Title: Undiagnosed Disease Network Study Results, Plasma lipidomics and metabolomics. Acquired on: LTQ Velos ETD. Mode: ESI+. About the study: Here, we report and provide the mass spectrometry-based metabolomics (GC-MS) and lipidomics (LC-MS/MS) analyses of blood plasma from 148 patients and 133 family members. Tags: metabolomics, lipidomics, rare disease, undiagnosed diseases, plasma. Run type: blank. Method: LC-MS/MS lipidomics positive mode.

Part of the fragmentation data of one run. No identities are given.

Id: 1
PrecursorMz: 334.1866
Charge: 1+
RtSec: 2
mz_values: [85.1136, 99.0431, 101.0282, 109.1079, 111.1268, 113.0884, 115.1104, 123.1605, 129.1371, 131.0523, 139.1017, 141.1315, 143.0585, 149.1161, 155.1756, 157.1453, 167.0693, 169.1124, 171.1605, 173.2216, 187.0737, 199.0847, 204.2354, 208.2520, 215.1616, 225.2090, 241.2513, 242.9824, 257.1798, 271.1869, 274.3006, 299.1256, 306.3801, 316.2169, 317.2934, 319.2576]
intensity_values: [4.1, 20.4, 32.6, 7.0, 15.1, 14.4, 20.8, 12.2, 3.3, 7.6, 5.5, 6.4, 6.6, 14.1, 6.0, 15.7, 16.2, 28.8, 23.7, 2.9, 5.5, 3.1, 12.0, 2.9, 10.1, 8.0, 3.1, 4.6, 10.5, 5.0, 7.3, 20.6, 4.5, 45.2, 100.0, 2.9]

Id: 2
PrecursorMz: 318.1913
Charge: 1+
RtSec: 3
mz_values: [95.0694, 99.0426, 101.1166, 109.0251, 111.0778, 113.1086, 115.0848, 123.0936, 125.1113, 127.0334, 137.0948, 141.1687, 143.0022, 155.1510, 157.0150, 165.0305, 169.0852, 171.1789, 183.1169, 187.1555, 203.0627, 241.0890, 243.1552, 255.1458, 283.2072, 300.3328, 301.1266, 301.7420]
intensity_values: [3.5, 20.9, 6.3, 8.2, 4.4, 6.4, 6.8, 3.5, 4.6, 4.2, 2.9, 3.5, 3.2, 3.6, 36.0, 4.0, 10.3, 2.5, 3.9, 2.9, 3.2, 2.8, 6.3, 2.3, 12.2, 11.2, 100.0, 2.4]

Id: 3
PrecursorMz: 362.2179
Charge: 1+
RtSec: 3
mz_values: [85.0755, 99.0475, 101.0045, 111.0700, 113.0492, 115.0660, 123.0620, 125.0711, 137.1293, 139.0186, 141.1063, 153.1949, 157.0312, 181.1223, 189.2329, 211.2033, 215.1006, 232.1761, 243.2082, 279.1855, 285.1445, 287.1582, 295.1308, 302.0570, 303.1419, 318.2633, 320.2236, 327.2373, 344.3712, 345.1747]
intensity_values: [3.7, 15.9, 9.9, 6.2, 11.5, 6.9, 8.5, 2.9, 2.5, 2.4, 3.8, 2.0, 14.3, 4.8, 2.1, 2.1, 5.3, 4.7, 3.3, 2.3, 4.9, 3.0, 5.8, 8.6, 2.7, 3.9, 2.7, 12.6, 22.9, 100.0]

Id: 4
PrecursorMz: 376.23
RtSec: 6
mz_values: [97.1022, 99.0506, 109.1455, 111.0823, 113.0861, 115.1036, 123.0743, 125.1036, 127.1063, 141.0510, 142.1478, 153.0559, 155.1769, 157.0814, 165.1064, 169.0915, 171.0592, 181.1726, 183.1594, 214.9722, 241.2117, 257.2992, 271.2495, 299.1234, 301.1575, 313.3196, 316.2584, 323.1719, 325.2741, 331.2579, 340.1875, 341.1697, 357.1916, 358.3825, 359.2125, 376.2305]
intensity_values: [11.2, 32.1, 2.5, 4.6, 7.1, 4.8, 4.1, 3.2, 3.8, 4.9, 2.4, 2.3, 2.5, 47.5, 2.3, 6.8, 3.3, 3.1, 4.1, 3.8, 2.4, 2.5, 2.3, 8.8, 3.7, 3.8, 3.5, 2.9, 2.1, 2.7, 4.3, 31.9, 2.5, 18.8, 100.0, 15.9]

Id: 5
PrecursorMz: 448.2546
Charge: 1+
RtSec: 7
mz_values: [97.0648, 99.0610, 101.0826, 109.0382, 111.0537, 113.0260, 115.0519, 123.1501, 125.1568, 127.1265, 135.0729, 137.1575, 141.1367, 156.9836, 165.0222, 167.1510, 169.0470, 187.0914, 204.1790, 213.1754, 226.9229, 229.0926, 243.0138, 301.2105, 318.2008, 371.2641, 381.3309, 385.2282, 388.1207, 395.1147, 403.2080, 413.3026, 429.5077, 430.3098, 431.2104, 431.9906]
intensity_values: [11.4, 14.2, 5.5, 9.7, 9.8, 11.2, 16.3, 10.4, 6.6, 6.1, 3.7, 4.5, 9.3, 13.8, 6.5, 3.7, 29.4, 6.9, 7.3, 4.2, 3.9, 4.3, 5.7, 6.2, 29.5, 11.7, 7.7, 4.8, 5.4, 4.2, 3.5, 28.7, 9.5, 20.3, 100.0, 7.5]

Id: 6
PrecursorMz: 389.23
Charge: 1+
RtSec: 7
mz_values: [94.9087, 105.9443, 107.0014, 113.0604, 115.0764, 133.0868, 174.9611, 198.1348, 268.0708, 288.9760, 353.1400, 371.2635]
intensity_values: [64.5, 55.8, 61.8, 69.8, 100.0, 86.3, 48.2, 50.2, 55.1, 50.8, 63.9, 70.4]

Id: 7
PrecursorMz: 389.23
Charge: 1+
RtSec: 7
mz_values: [123.1614, 163.2035, 173.1338, 183.1623, 191.2140, 201.1560, 219.1277, 227.0905, 243.1750, 255.1868, 256.1684, 257.2179, 259.2309, 261.1339, 263.3063, 269.2422, 275.0641, 279.1553, 282.3008, 287.3590, 291.0157, 301.2398, 307.3639, 312.3069, 317.1368, 325.3411, 329.1742, 331.2650, 343.3371, 345.2601, 347.2046, 353.3479, 354.1709, 361.2176, 371.2675, 372.2484]
intensity_values: [5.4, 2.4, 2.5, 2.4, 3.1, 2.5, 2.7, 2.6, 3.3, 4.0, 3.0, 2.5, 5.0, 3.3, 2.9, 7.2, 3.1, 2.5, 2.7, 2.9, 6.3, 3.1, 3.8, 5.6, 2.5, 4.8, 12.6, 6.9, 7.9, 8.8, 7.1, 12.3, 11.4, 4.7, 85.7, 100.0]

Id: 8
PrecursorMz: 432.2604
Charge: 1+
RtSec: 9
mz_values: [109.0935, 113.0787, 123.0471, 127.1344, 228.8857, 247.1375, 265.1240, 275.2162, 277.2726, 285.2076, 303.0776, 305.1375, 313.1139, 319.1185, 321.1230, 322.9964, 327.3015, 329.2380, 333.2886, 345.2036, 355.3055, 356.2789, 371.4094, 373.1342, 375.1953, 382.1571, 387.1735, 389.3173, 391.3206, 397.4656, 398.2442, 405.2840, 415.2903, 416.2400, 417.2524, 432.2616]
intensity_values: [4.3, 3.5, 3.8, 4.8, 3.4, 3.1, 3.7, 4.3, 3.3, 3.7, 5.2, 3.4, 6.9, 3.3, 4.7, 4.7, 4.0, 5.6, 3.7, 9.6, 3.4, 3.3, 5.4, 14.5, 7.2, 4.9, 9.6, 8.2, 5.0, 5.0, 7.8, 5.3, 57.2, 100.0, 3.7, 36.2]

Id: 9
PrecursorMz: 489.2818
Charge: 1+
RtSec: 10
mz_values: [123.1579, 209.1665, 237.1571, 253.1485, 255.2172, 259.1354, 269.1774, 270.1123, 271.1326, 283.0579, 285.1892, 297.1763, 325.2818, 327.2883, 329.2277, 331.1756, 357.1353, 359.1169, 369.3869, 385.2277, 391.2201, 401.2820, 412.0640, 415.3434, 427.4099, 429.2625, 431.3268, 443.3925, 445.2729, 453.0767, 454.2274, 471.3244, 472.2581, 477.9644, 480.7879, 483.4175]
intensity_values: [5.7, 6.5, 5.7, 7.8, 8.8, 4.8, 5.7, 6.2, 6.8, 7.9, 6.3, 5.6, 6.2, 8.3, 7.7, 6.0, 9.4, 19.4, 6.7, 6.7, 6.0, 24.0, 8.8, 6.8, 5.3, 7.8, 10.9, 8.0, 14.3, 9.7, 21.9, 89.8, 78.8, 13.4, 100.0, 6.2]

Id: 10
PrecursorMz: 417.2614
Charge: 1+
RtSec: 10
mz_values: [97.1030, 99.1069, 109.0754, 111.1149, 112.9995, 121.1176, 123.1649, 125.1214, 139.1536, 141.1092, 153.0708, 157.0179, 167.1462, 169.1077, 171.1344, 181.1725, 183.0752, 195.1727, 245.1792, 265.2903, 285.1546, 287.1132, 288.2563, 313.1370, 323.3019, 327.2578, 341.2910, 343.3124, 355.2591, 358.3818, 365.1968, 373.3084, 383.1247, 400.1432, 401.2068]
intensity_values: [6.1, 7.7, 2.6, 3.4, 4.6, 2.6, 3.9, 2.6, 3.2, 2.7, 3.7, 11.1, 2.4, 4.8, 2.9, 2.6, 2.7, 3.4, 4.7, 2.7, 2.1, 2.9, 2.6, 3.1, 2.4, 2.4, 11.5, 3.6, 4.3, 4.5, 3.9, 2.7, 31.3, 13.3, 100.0]

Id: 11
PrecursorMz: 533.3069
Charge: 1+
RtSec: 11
mz_values: [123.0348, 197.1288, 255.1398, 271.1320, 287.1013, 301.1637, 313.0428, 327.1378, 329.2460, 333.1575, 343.3043, 345.1691, 359.2644, 360.2716, 387.1973, 391.2259, 403.2929, 413.3015, 417.2499, 419.3487, 433.2926, 445.2697, 456.2369, 457.2999, 459.4151, 471.2438, 473.2273, 475.3716, 489.2816, 497.3941, 498.3016, 501.3204, 515.2173, 516.2921, 521.8098, 524.8197]
intensity_values: [4.8, 7.0, 6.8, 6.4, 5.0, 5.5, 5.9, 6.2, 5.3, 5.6, 11.1, 4.7, 5.9, 6.2, 6.8, 5.0, 23.0, 8.4, 4.7, 6.0, 7.5, 11.4, 9.3, 10.1, 4.7, 5.3, 21.0, 17.1, 7.4, 8.7, 20.6, 5.8, 70.1, 50.6, 9.3, 100.0]

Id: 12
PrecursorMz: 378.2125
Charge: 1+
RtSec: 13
mz_values: [97.0587, 99.0134, 101.0270, 109.0529, 111.0673, 113.1213, 115.0612, 123.0378, 125.1290, 127.0747, 137.1823, 139.1279, 141.1667, 142.1781, 155.0563, 157.0759, 159.1718, 169.0781, 171.1172, 191.1678, 203.2337, 220.2359, 231.1576, 248.1391, 290.3268, 300.9062, 305.0647, 318.2865, 320.2391, 334.2352, 336.2714, 342.2148, 343.2510, 350.3164, 360.1678, 361.1314]
intensity_values: [38.4, 55.9, 33.6, 5.0, 18.7, 23.5, 34.9, 28.8, 11.1, 7.5, 8.7, 8.5, 34.2, 12.2, 11.0, 43.5, 14.2, 6.5, 4.9, 5.4, 6.0, 5.2, 13.0, 34.8, 4.9, 10.1, 5.4, 8.7, 7.7, 8.5, 8.2, 8.4, 29.9, 6.7, 64.5, 100.0]

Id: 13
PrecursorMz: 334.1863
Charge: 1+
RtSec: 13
mz_values: [71.0599, 97.1273, 101.1164, 109.1305, 111.0490, 115.1326, 125.0589, 127.1097, 131.0803, 141.1056, 143.0478, 145.1664, 149.0750, 155.1625, 157.0763, 167.1188, 169.1849, 171.1370, 183.1697, 203.1451, 204.2279, 210.1601, 225.0353, 257.2129, 260.1188, 267.3000, 271.3223, 274.0539, 276.2726, 288.2578, 289.2930, 290.2941, 292.2594, 299.2223, 316.3750, 317.2224]
intensity_values: [5.0, 32.0, 37.0, 14.5, 16.3, 31.1, 8.0, 9.9, 3.6, 9.2, 3.8, 5.0, 10.2, 5.3, 16.6, 14.3, 24.7, 21.1, 5.3, 4.0, 8.8, 4.4, 7.7, 4.1, 4.1, 7.8, 9.6, 8.9, 5.9, 7.2, 8.1, 4.0, 6.4, 17.3, 60.3, 100.0]

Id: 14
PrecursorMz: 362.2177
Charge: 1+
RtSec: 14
mz_values: [95.0985, 99.1165, 101.0300, 109.1487, 111.0938, 113.0398, 115.0489, 123.0694, 139.1360, 155.1334, 157.0373, 169.1983, 171.1410, 177.1586, 181.1609, 215.0562, 221.1030, 232.2278, 255.2298, 285.2888, 295.2334, 299.3102, 301.9742, 317.2128, 318.1353, 326.2528, 327.2616, 344.1451, 345.1368]
intensity_values: [3.1, 14.7, 10.2, 3.9, 5.6, 13.4, 9.6, 4.6, 2.0, 3.9, 10.5, 2.2, 3.6, 2.2, 6.8, 4.3, 2.4, 5.2, 2.8, 2.6, 2.8, 2.0, 6.5, 2.5, 2.3, 3.5, 14.9, 23.9, 100.0]

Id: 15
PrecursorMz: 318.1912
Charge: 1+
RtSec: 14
mz_values: [97.0766, 99.0886, 101.1101, 109.1338, 113.0487, 115.0981, 123.1359, 127.1598, 137.0718, 141.1362, 143.1291, 153.1879, 155.1409, 157.0902, 165.1113, 167.1546, 169.0695, 171.1985, 183.1104, 203.1364, 243.0691, 283.1024, 299.2128, 301.1554]
intensity_values: [13.7, 21.4, 5.8, 7.5, 7.5, 7.3, 3.8, 4.6, 2.3, 3.0, 3.0, 2.6, 5.1, 37.3, 3.9, 2.1, 10.2, 2.3, 4.6, 5.0, 8.8, 10.5, 2.8, 100.0]

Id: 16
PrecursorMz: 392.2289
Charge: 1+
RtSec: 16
mz_values: [97.0599, 99.0136, 109.1431, 111.1218, 113.0892, 115.0347, 123.1442, 125.1582, 127.0795, 137.1461, 141.1571, 148.9308, 149.9654, 153.1562, 157.1422, 165.0638, 167.1530, 169.0593, 173.1381, 185.1295, 195.2356, 243.2246, 262.2930, 279.1737, 280.2266, 301.1975, 315.2758, 329.2635, 332.1834, 341.2576, 348.1401, 356.0886, 357.1406, 373.3879, 374.3866, 375.2294]
intensity_values: [14.3, 28.7, 7.8, 12.0, 19.3, 11.5, 11.3, 3.8, 9.4, 4.4, 8.0, 11.5, 4.9, 4.4, 28.8, 3.9, 6.7, 8.8, 3.5, 7.1, 4.2, 5.3, 6.4, 6.0, 7.3, 4.0, 4.7, 8.8, 8.8, 8.6, 6.2, 7.1, 36.0, 6.9, 57.8, 100.0]

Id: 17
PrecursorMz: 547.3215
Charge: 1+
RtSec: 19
mz_values: [123.0082, 177.1899, 197.0657, 227.0045, 269.1016, 280.8040, 327.2509, 341.0153, 342.9946, 344.9787, 357.2572, 361.2276, 373.2931, 374.1351, 377.1097, 405.2378, 415.2942, 417.1793, 427.2211, 433.3549, 443.1384, 449.1677, 459.3725, 470.2530, 471.3075, 473.3296, 487.2704, 489.3263, 503.4094, 511.3313, 512.3917, 529.2185, 530.2549, 538.0351, 539.1360, 547.3250]
intensity_values: [8.7, 5.2, 5.2, 5.3, 7.3, 5.6, 5.0, 5.1, 6.4, 5.6, 7.9, 6.6, 5.2, 5.1, 5.7, 5.8, 7.6, 40.4, 5.2, 5.2, 7.2, 8.1, 16.0, 9.0, 9.3, 6.7, 14.5, 12.7, 7.4, 11.8, 22.2, 63.1, 52.7, 5.6, 5.2, 100.0]

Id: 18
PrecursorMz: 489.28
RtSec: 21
mz_values: [123.0276, 209.0552, 245.1328, 255.0888, 257.2057, 269.1784, 271.1245, 283.0679, 284.1054, 285.1861, 297.2522, 305.0975, 315.0656, 343.2383, 357.2062, 359.2452, 369.1464, 385.2074, 391.1972, 394.1652, 401.2832, 411.1857, 412.4562, 415.3206, 429.1085, 430.9927, 443.3226, 445.0434, 453.3661, 454.3132, 470.2481, 471.2558, 472.2081, 472.8898, 473.6769, 480.8070]
intensity_values: [6.3, 4.9, 4.0, 8.5, 4.3, 4.5, 5.3, 8.6, 4.2, 4.3, 5.5, 6.1, 4.3, 5.4, 4.6, 11.3, 11.5, 5.2, 4.7, 4.2, 15.2, 5.2, 4.9, 5.6, 12.2, 14.9, 6.6, 5.5, 6.9, 23.2, 4.1, 79.4, 71.9, 7.4, 4.2, 100.0]

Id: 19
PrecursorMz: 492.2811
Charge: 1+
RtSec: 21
mz_values: [99.0888, 109.1153, 113.0116, 115.1428, 121.1628, 123.1493, 125.1354, 127.1580, 137.0786, 139.1373, 141.1357, 157.1324, 169.1316, 171.1273, 213.2386, 215.1770, 227.1500, 232.1904, 248.2003, 273.1652, 301.2182, 345.3346, 362.2651, 404.3190, 415.3693, 429.2945, 432.3986, 434.3508, 439.3263, 441.3099, 447.2962, 457.3194, 473.3558, 474.4174, 475.3113, 483.5587]
intensity_values: [5.3, 6.5, 18.0, 5.5, 5.7, 15.9, 7.1, 9.5, 7.9, 5.6, 11.7, 15.6, 7.5, 5.3, 5.2, 8.7, 5.4, 5.7, 7.7, 7.1, 5.4, 6.9, 33.4, 9.1, 7.8, 8.1, 34.4, 7.7, 7.3, 5.4, 7.1, 37.4, 10.7, 45.9, 100.0, 7.1]

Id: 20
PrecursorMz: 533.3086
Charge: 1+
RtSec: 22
mz_values: [137.1189, 253.1918, 255.0451, 269.0567, 272.7608, 327.2203, 329.2450, 341.1768, 343.2467, 345.2388, 347.2726, 359.1423, 360.1729, 379.2858, 403.2792, 413.1382, 429.4539, 433.3107, 443.2122, 445.3255, 456.4323, 457.3708, 459.2132, 473.3089, 475.2703, 488.3318, 489.4024, 497.1508, 498.3375, 514.5049, 515.3301, 516.2512, 521.9612, 524.8320, 525.4968, 527.5198]
intensity_values: [6.1, 7.1, 9.5, 8.3, 6.1, 12.2, 11.0, 7.1, 15.2, 6.7, 7.4, 8.9, 9.4, 7.5, 34.9, 12.8, 9.2, 6.6, 6.5, 14.2, 6.6, 10.1, 12.0, 21.2, 17.2, 7.8, 10.3, 8.2, 33.3, 9.1, 58.3, 72.7, 23.5, 100.0, 9.0, 16.5]

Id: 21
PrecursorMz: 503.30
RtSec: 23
mz_values: [177.1162, 181.2088, 195.0007, 255.1789, 283.1735, 286.2435, 297.1652, 299.0857, 313.2035, 327.1731, 329.1978, 359.3800, 371.1757, 372.3208, 373.1934, 383.2034, 387.2997, 389.2094, 397.2688, 399.2747, 403.3437, 405.1338, 415.3010, 426.2641, 427.3651, 441.3451, 443.2901, 445.2676, 457.3085, 459.3022, 467.3047, 468.2740, 485.1889, 486.2310, 491.0374, 494.7797]
intensity_values: [6.4, 7.7, 6.9, 6.4, 7.9, 9.0, 6.5, 7.3, 11.6, 8.6, 6.2, 8.3, 11.6, 6.3, 21.1, 13.9, 6.9, 8.8, 7.2, 8.5, 7.4, 8.4, 15.9, 6.4, 10.4, 7.2, 27.5, 19.1, 8.1, 17.1, 14.9, 20.8, 93.8, 100.0, 6.5, 19.9]

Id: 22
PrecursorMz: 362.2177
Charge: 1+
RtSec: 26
mz_values: [97.0998, 99.0953, 101.0693, 111.1310, 113.0131, 115.0257, 121.1186, 123.0905, 125.1243, 127.0520, 135.1241, 137.1043, 139.1319, 141.1760, 157.1575, 159.0550, 169.1958, 176.7840, 181.1989, 215.2472, 232.2542, 243.2274, 274.2462, 285.1696, 287.2379, 295.3263, 299.1660, 302.2267, 317.2433, 327.2191, 344.2343, 345.1462]
intensity_values: [15.1, 17.2, 12.2, 7.4, 12.0, 8.6, 3.2, 5.6, 3.0, 2.5, 2.1, 3.1, 2.2, 6.1, 11.0, 2.8, 2.1, 3.3, 2.9, 3.2, 3.6, 3.1, 2.4, 3.3, 2.6, 4.1, 3.2, 6.7, 3.3, 15.5, 23.8, 100.0]

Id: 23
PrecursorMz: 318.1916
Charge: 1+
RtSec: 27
mz_values: [95.0829, 97.0502, 99.0624, 101.0582, 113.0741, 115.0712, 123.0496, 125.0394, 127.1237, 137.1676, 141.1182, 143.1710, 155.1161, 157.0334, 169.0838, 183.1902, 186.9630, 191.1830, 202.9688, 241.0419, 243.1887, 283.0796, 301.1266]
intensity_values: [4.1, 10.2, 18.4, 4.8, 6.2, 6.7, 3.1, 3.9, 4.3, 2.4, 4.3, 4.3, 4.4, 33.4, 9.7, 4.2, 2.6, 2.4, 3.1, 2.3, 5.0, 8.7, 100.0]

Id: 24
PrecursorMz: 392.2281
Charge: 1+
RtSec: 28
mz_values: [97.0303, 99.0197, 101.1075, 113.0772, 115.0177, 123.1021, 127.1417, 137.1216, 139.1141, 148.9839, 150.1422, 153.1500, 155.0631, 157.0396, 167.1487, 169.1280, 171.0518, 185.1369, 211.0039, 228.9850, 262.1324, 280.1549, 304.1256, 315.0793, 318.2781, 329.0852, 332.1639, 334.3478, 341.2902, 346.3519, 356.2548, 357.1782, 373.3806, 374.3095, 375.2158, 384.3020]
intensity_values: [16.3, 21.6, 8.0, 27.0, 16.8, 10.3, 7.6, 5.5, 4.4, 9.5, 5.6, 5.1, 6.5, 29.9, 4.8, 6.1, 5.9, 4.4, 4.5, 5.5, 7.4, 7.8, 6.0, 7.9, 4.7, 11.9, 6.3, 4.6, 8.3, 5.5, 8.5, 41.7, 8.5, 52.1, 100.0, 7.0]

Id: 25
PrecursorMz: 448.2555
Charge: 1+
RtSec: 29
mz_values: [97.0689, 99.0009, 101.0851, 109.0431, 111.0514, 113.0655, 115.0418, 123.0510, 125.0467, 127.0294, 137.1501, 139.0783, 141.1149, 155.1023, 157.0516, 165.1788, 169.1085, 171.1716, 179.1773, 187.0576, 204.1882, 227.0732, 229.1021, 243.0374, 301.2509, 318.2719, 371.0656, 381.2507, 385.2973, 388.2608, 397.2780, 413.1261, 429.1510, 430.3093, 431.2224, 439.5336]
intensity_values: [10.3, 12.2, 7.5, 9.9, 10.2, 9.6, 16.3, 13.1, 7.2, 5.4, 4.4, 4.0, 9.0, 6.1, 14.5, 4.5, 24.4, 4.4, 4.8, 6.3, 9.0, 4.6, 5.3, 5.6, 4.8, 30.8, 15.4, 8.5, 5.1, 6.1, 5.7, 33.9, 4.7, 28.8, 100.0, 5.1]

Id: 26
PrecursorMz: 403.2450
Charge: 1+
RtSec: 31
mz_values: [123.0953, 137.1517, 183.1328, 184.1867, 197.1563, 211.2054, 229.1062, 255.1240, 257.1938, 271.1582, 273.1754, 274.8513, 283.2332, 284.2256, 285.1769, 299.0087, 303.1861, 305.1447, 315.2064, 317.3761, 326.2326, 329.1844, 339.4040, 341.2176, 343.2473, 345.2173, 357.2567, 358.0985, 359.2195, 361.2183, 367.2534, 368.1723, 375.3652, 384.4074, 385.2030, 386.1707]
intensity_values: [5.5, 4.8, 6.9, 5.6, 14.4, 5.4, 4.4, 10.3, 5.2, 18.0, 4.8, 5.2, 44.8, 12.1, 4.5, 4.9, 8.0, 10.7, 5.8, 4.6, 9.9, 16.7, 5.6, 7.0, 19.0, 11.2, 12.1, 4.8, 12.6, 5.0, 18.7, 15.2, 5.1, 12.0, 100.0, 83.3]

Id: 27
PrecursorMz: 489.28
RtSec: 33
mz_values: [123.1221, 197.2398, 229.2578, 243.1549, 255.1795, 267.2345, 269.0993, 271.1165, 283.1288, 285.1575, 299.1464, 329.0452, 341.1073, 357.2612, 359.1057, 368.0782, 369.2080, 375.2274, 385.1462, 389.3707, 391.1010, 401.2520, 411.2488, 412.1762, 413.3009, 415.1725, 429.2636, 431.3286, 443.2825, 445.2606, 453.4019, 454.2991, 471.1983, 472.2898, 480.8074, 489.2872]
intensity_values: [5.0, 4.1, 3.6, 3.6, 4.5, 3.5, 8.2, 3.9, 6.2, 4.6, 6.7, 6.4, 4.2, 7.1, 15.6, 5.1, 11.8, 4.7, 5.6, 4.7, 4.7, 12.3, 4.0, 5.2, 8.8, 6.6, 18.4, 9.3, 7.0, 10.2, 14.0, 16.2, 56.2, 57.5, 74.8, 100.0]

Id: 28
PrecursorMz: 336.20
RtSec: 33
mz_values: [99.9814, 113.0603, 115.0751, 123.0802, 131.0704, 148.0011, 204.1393, 220.8153, 253.7702, 253.7892, 273.2563, 295.8220, 318.1761, 318.2103]
intensity_values: [36.4, 42.8, 38.7, 57.7, 58.1, 32.2, 48.8, 33.1, 38.4, 32.5, 35.9, 34.5, 73.4, 100.0]

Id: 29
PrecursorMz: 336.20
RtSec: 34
mz_values: [85.0792, 99.1103, 101.0471, 111.0959, 113.0766, 115.0516, 123.0415, 125.0745, 127.0889, 131.0447, 141.1480, 155.0607, 157.1144, 159.1621, 169.0915, 173.0208, 178.1009, 206.1368, 220.2478, 222.1954, 243.1338, 248.2109, 262.1359, 276.0759, 278.2429, 285.1072, 290.2138, 291.2214, 292.2080, 294.2227, 295.2539, 300.2924, 301.2859, 308.3660, 318.2896, 319.2832]
intensity_values: [3.4, 7.4, 7.4, 5.1, 9.5, 12.0, 8.2, 4.8, 3.0, 8.6, 4.0, 5.5, 3.0, 5.0, 7.4, 3.3, 5.3, 7.1, 5.7, 11.8, 2.6, 5.9, 3.2, 17.5, 9.3, 6.6, 9.9, 2.7, 4.8, 4.5, 3.5, 7.5, 15.9, 2.9, 100.0, 38.2]

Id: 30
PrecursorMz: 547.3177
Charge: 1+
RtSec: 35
mz_values: [209.1997, 245.1005, 255.0552, 269.1631, 284.8575, 327.2090, 329.2570, 341.0724, 343.2252, 345.2938, 347.1798, 357.2448, 359.2752, 361.1776, 403.3301, 415.1649, 416.4932, 417.2775, 426.9470, 431.3546, 443.1761, 447.3148, 449.1809, 459.2829, 471.2516, 473.3332, 487.1898, 489.3288, 501.3242, 503.3867, 511.3427, 512.2919, 528.8068, 529.4368, 530.3016, 538.8012]
intensity_values: [9.4, 8.7, 13.5, 9.7, 8.8, 9.5, 9.0, 15.7, 10.4, 9.0, 10.1, 17.3, 10.3, 12.2, 16.9, 17.9, 14.1, 63.5, 11.7, 13.4, 15.4, 10.0, 15.5, 27.3, 8.9, 11.9, 36.9, 20.6, 11.8, 15.3, 15.4, 36.4, 33.8, 100.0, 81.2, 16.4]
